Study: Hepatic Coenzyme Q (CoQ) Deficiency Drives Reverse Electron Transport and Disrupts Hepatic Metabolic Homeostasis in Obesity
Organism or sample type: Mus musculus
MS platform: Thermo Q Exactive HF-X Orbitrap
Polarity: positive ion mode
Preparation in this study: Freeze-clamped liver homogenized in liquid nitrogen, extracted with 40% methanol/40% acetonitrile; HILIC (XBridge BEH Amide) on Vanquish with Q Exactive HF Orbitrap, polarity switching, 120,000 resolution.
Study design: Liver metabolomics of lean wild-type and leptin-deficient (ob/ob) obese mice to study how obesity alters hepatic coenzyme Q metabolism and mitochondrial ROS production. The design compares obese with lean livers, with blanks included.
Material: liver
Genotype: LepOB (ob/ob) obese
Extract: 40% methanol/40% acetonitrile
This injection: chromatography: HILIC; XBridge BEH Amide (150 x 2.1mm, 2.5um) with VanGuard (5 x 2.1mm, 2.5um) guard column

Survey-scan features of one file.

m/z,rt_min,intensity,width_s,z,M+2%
255.182,12.97,1.5e4,12,-,-
179.064,12.99,2.5e4,12,-,-
157.134,12.99,2.4e4,386,-,-
278.106,12.99,1.6e4,160,-,-
142.948,13.02,6.5e4,25,-,-
242.907,13.02,2.0e4,21,-,-
161.129,13.04,6.1e4,12,-,-
126.092,13.04,4.7e4,16,-,-
143.118,13.04,3.1e4,13,-,-
106.066,13.04,1.8e4,211,-,-
278.938,13.04,1.4e4,18,-,-
177.958,13.04,1.4e4,62,-,-
178.059,13.07,6.9e4,162,-,-
220.926,13.07,2.4e4,28,-,-
118.066,13.07,2.4e4,405,-,-
115.954,13.07,2.0e4,136,-,-
80.050,13.07,1.4e4,30,-,-
114.114,13.16,1.4e4,27,-,-
123.595,13.21,1.2e5,12,-,-
247.178,13.21,5.3e4,11,-,-
229.155,13.21,1.9e4,11,-,-
207.149,13.21,1.4e4,29,-,-
268.163,13.24,2.9e4,12,-,-
193.132,13.24,2.0e4,36,-,-
90.056,13.24,1.4e4,99,-,-
114.114,13.24,1.4e4,120,-,-
242.973,13.26,1.8e4,90,-,-
140.107,13.29,1.5e4,168,-,-
136.950,13.29,1.5e4,127,-,-
322.213,13.31,1.8e4,47,-,-
144.950,13.34,2.9e4,105,-,-
283.045,13.34,1.4e4,44,-,-
381.298,13.36,4.3e4,143,-,-
374.858,13.36,1.3e4,29,-,-
222.893,13.39,1.7e4,130,-,-
278.903,13.39,1.4e4,32,-,-
324.147,13.41,1.4e4,15,-,-
344.114,13.43,1.3e4,31,-,-
360.128,13.46,1.7e4,136,-,-
213.153,13.46,1.6e4,159,-,-
97.065,13.46,1.5e4,71,-,-
179.128,13.48,2.2e4,11,-,-
106.958,13.48,1.8e4,72,-,-
266.106,13.48,1.5e4,96,-,-
112.076,13.48,1.4e4,26,-,-
72.082,13.50,2.0e4,74,-,-
75.101,13.50,1.5e4,487,-,-
297.041,13.50,1.5e4,19,-,-
191.077,13.53,7.8e4,19,-,-
231.069,13.53,2.6e4,19,-,-
226.086,13.53,2.1e4,17,-,-
144.102,13.56,1.2e5,10,-,-
148.110,13.56,1.8e4,20,-,-
245.081,13.58,2.1e4,14,-,-
331.017,13.58,1.5e4,24,-,-
278.938,13.58,1.4e4,37,-,-
225.052,13.60,2.5e4,17,-,-
267.063,13.60,1.8e4,22,-,-
130.106,13.67,1.5e4,30,-,-
114.070,13.67,1.4e4,132,-,-
214.895,13.77,1.8e4,147,-,-
260.197,13.82,1.6e4,15,-,-
357.250,13.84,8.6e4,25,-,-
214.647,13.84,4.2e4,20,2,-
144.951,13.89,2.5e4,11,-,-
179.129,13.91,8.1e4,23,2,-
145.014,13.94,2.7e4,67,-,-
358.253,13.94,1.8e4,29,-,-
205.155,13.94,1.5e4,34,-,-
223.116,13.97,1.5e4,31,-,-
293.205,14.06,3.8e4,30,-,-
179.035,14.06,2.1e4,34,-,-
278.938,14.12,1.4e4,10,-,-
138.055,14.14,1.6e4,299,-,-
326.844,14.21,1.5e4,114,-,-
138.092,14.21,1.4e4,237,-,-
229.236,14.26,1.4e4,20,-,-
185.129,14.34,3.0e4,25,-,-
144.951,14.37,2.1e4,26,-,-
426.883,14.48,1.4e4,82,-,-
369.250,14.50,2.9e4,25,-,-
386.890,14.50,2.6e4,106,-,-
151.626,14.53,4.7e4,28,-,-
137.984,14.53,3.5e4,150,-,-
294.218,14.53,1.8e4,29,-,-
255.157,14.55,2.1e4,168,-,-
140.032,14.55,1.9e4,56,-,-
167.154,14.55,1.4e4,215,-,-
94.066,14.55,1.4e4,55,-,-
196.145,14.55,1.4e4,62,-,-
220.971,14.58,1.3e5,323,-,-
178.961,14.58,2.1e4,102,-,-
102.034,14.58,2.0e4,117,-,-
226.180,14.58,1.6e4,77,-,-
133.076,14.60,1.5e4,462,-,-
145.015,14.63,2.2e4,33,-,-
190.163,14.67,1.1e5,51,-,-
123.041,14.67,1.5e4,145,-,-
185.081,14.70,1.5e4,40,-,-
139.973,14.70,1.4e4,17,-,-
153.101,14.84,1.6e4,131,-,-
202.922,14.87,1.4e5,311,-,-
221.090,14.89,1.8e4,151,-,-
204.940,14.91,1.4e5,157,-,-
162.929,14.91,1.1e5,159,-,-
178.123,14.96,1.5e5,108,-,-
251.056,14.96,1.7e4,146,-,-
302.869,15.01,2.2e4,86,-,-
334.865,15.01,1.8e4,95,-,-
195.073,15.01,1.6e4,222,-,-
343.004,15.01,1.5e4,131,-,-
232.170,15.01,1.5e4,172,-,-
136.950,15.03,2.0e4,111,-,-
80.050,15.03,1.4e4,130,-,-
179.035,15.05,2.4e4,22,-,-
274.894,15.08,1.4e4,149,-,-
96.958,15.15,1.1e5,267,-,-
250.941,15.18,1.4e4,54,-,-
90.527,15.25,6.5e4,92,-,-
236.897,15.25,3.2e4,99,-,-
182.024,15.25,2.8e4,97,-,-
304.937,15.25,1.5e4,93,-,-
346.233,15.25,1.4e4,93,-,-
263.911,15.28,3.3e4,47,-,-
320.918,15.33,5.6e4,90,-,-
278.908,15.33,5.3e4,87,-,-
179.995,15.33,4.5e4,102,-,-
344.880,15.33,3.3e4,104,-,-
212.936,15.33,2.6e4,87,-,-
138.968,15.35,1.8e5,256,-,-
296.957,15.35,6.8e4,22,-,-
162.006,15.35,4.9e4,34,-,-
402.921,15.35,2.5e4,68,-,-
256.926,15.35,2.0e4,105,-,-
404.834,15.35,1.9e4,37,-,-
99.979,15.38,4.0e4,22,-,-
139.972,15.38,3.4e4,24,-,-
144.950,15.38,2.4e4,44,-,-
170.926,15.38,2.0e4,51,-,-
159.970,15.38,1.7e4,67,-,-
125.025,15.38,1.6e4,83,-,-
153.101,15.38,1.4e4,23,-,-
142.035,15.40,9.3e4,118,1,16
154.005,15.40,3.4e4,72,-,-
259.939,15.40,3.3e4,22,-,-
146.165,15.40,2.1e4,20,-,-
182.026,15.40,1.7e4,42,-,-
246.912,15.40,1.7e4,17,-,-
175.985,15.40,1.7e4,64,-,-
263.985,15.40,1.5e4,31,-,-
444.932,15.40,1.4e4,16,-,-
198.989,15.43,9.1e4,98,-,-
199.039,15.43,8.5e4,89,-,-
185.022,15.43,7.4e4,86,-,-
176.023,15.43,6.7e4,79,-,-
222.005,15.43,6.4e4,48,-,-
297.991,15.43,6.3e4,15,-,-
256.964,15.43,5.7e4,13,-,-
214.954,15.43,5.7e4,20,-,-
238.915,15.43,4.7e4,83,-,-
241.050,15.43,3.8e4,30,-,-
257.960,15.43,3.3e4,20,-,-
279.942,15.43,3.2e4,69,-,-
195.018,15.43,3.0e4,22,-,-
156.979,15.43,2.9e4,241,-,-
299.970,15.43,2.8e4,16,-,-
298.936,15.43,2.7e4,26,-,-
204.901,15.43,2.3e4,19,-,-
281.921,15.43,2.1e4,45,-,-
274.975,15.43,1.9e4,14,-,-
190.954,15.43,1.8e4,24,-,-
344.985,15.43,1.8e4,118,-,-
168.063,15.43,1.8e4,207,-,-
438.915,15.43,1.8e4,13,-,-
181.974,15.43,1.6e4,63,-,-
218.034,15.45,1.5e5,22,1,-
124.025,15.45,1.2e5,48,-,-
213.970,15.45,1.0e5,22,-,-
171.960,15.45,8.9e4,25,-,-
112.979,15.45,8.5e4,87,-,-
255.981,15.45,7.2e4,19,-,-
338.968,15.45,5.9e4,19,-,-
184.046,15.45,4.3e4,17,-,-
362.929,15.45,4.2e4,78,-,-
280.926,15.45,3.9e4,25,-,-
301.950,15.45,2.7e4,20,-,-
321.952,15.45,2.7e4,22,-,-
420.971,15.45,2.1e4,20,-,-
396.904,15.45,2.1e4,20,-,-
80.989,15.45,1.7e4,63,-,-
254.946,15.45,1.7e4,22,-,-
232.965,15.45,1.6e4,17,-,-
288.922,15.45,1.4e4,13,-,-
116.986,15.48,1.7e5,141,-,-
130.933,15.48,1.6e5,22,-,-
172.944,15.48,1.2e5,17,-,-
219.018,15.48,4.2e4,14,-,-
140.999,15.48,3.3e4,22,-,-
174.113,15.48,3.3e4,24,-,-
303.929,15.48,2.4e4,22,-,-
